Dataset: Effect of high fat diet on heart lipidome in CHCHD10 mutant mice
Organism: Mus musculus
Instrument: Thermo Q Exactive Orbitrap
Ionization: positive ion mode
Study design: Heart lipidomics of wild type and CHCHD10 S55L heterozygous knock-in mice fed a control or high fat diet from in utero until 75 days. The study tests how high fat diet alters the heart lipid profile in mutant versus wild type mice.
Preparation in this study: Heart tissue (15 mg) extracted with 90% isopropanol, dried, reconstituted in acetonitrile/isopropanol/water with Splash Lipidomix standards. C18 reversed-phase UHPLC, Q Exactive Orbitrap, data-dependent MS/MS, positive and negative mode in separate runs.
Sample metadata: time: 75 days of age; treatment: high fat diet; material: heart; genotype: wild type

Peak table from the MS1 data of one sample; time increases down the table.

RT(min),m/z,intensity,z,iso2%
15.17,826.5962,8.0e5,1,-
15.17,814.4974,5.8e5,-,-
15.17,917.4609,5.1e5,1,-
15.17,900.4705,3.0e5,-,-
15.19,850.5932,3.4e6,1,16
15.19,711.5403,2.5e6,1,12
15.19,819.5128,4.5e5,-,-
15.19,848.5749,3.4e5,1,-
15.19,666.5311,3.4e5,1,-
15.21,638.4986,8.5e5,1,15
15.21,834.5270,6.9e5,-,-
15.21,872.5772,5.4e5,1,-
15.21,746.5120,3.2e5,1,-
15.23,760.4848,8.1e5,1,-
15.23,824.5754,3.9e5,-,-
15.25,738.5059,3.4e6,1,17
15.27,810.6016,1.3e6,1,15
15.27,891.5329,5.5e5,-,-
15.27,1087.6827,4.6e5,1,-
15.27,888.7113,3.7e5,1,-
15.29,857.5869,6.5e6,-,-
15.29,836.5526,9.4e5,-,-
15.29,822.5975,8.4e5,1,-
15.29,863.5109,4.6e5,-,-
15.31,872.5361,1.2e6,1,-
15.31,786.5283,7.2e5,1,-
15.31,941.5365,4.6e5,-,-
15.31,991.6357,3.3e5,-,-
15.33,889.5269,3.9e6,1,-
15.33,782.6275,2.8e6,1,-
15.33,738.5419,1.4e6,1,11
15.33,905.5036,9.5e5,1,-
15.33,876.6059,5.4e5,1,-
15.33,902.5252,4.2e5,1,-
15.33,924.5053,3.8e5,1,-
15.33,794.0579,3.6e5,-,-
15.35,805.0504,1.2e6,-,-
15.35,866.5231,5.7e5,1,-
15.35,837.5585,4.9e5,-,-
15.35,764.5150,4.3e5,-,-
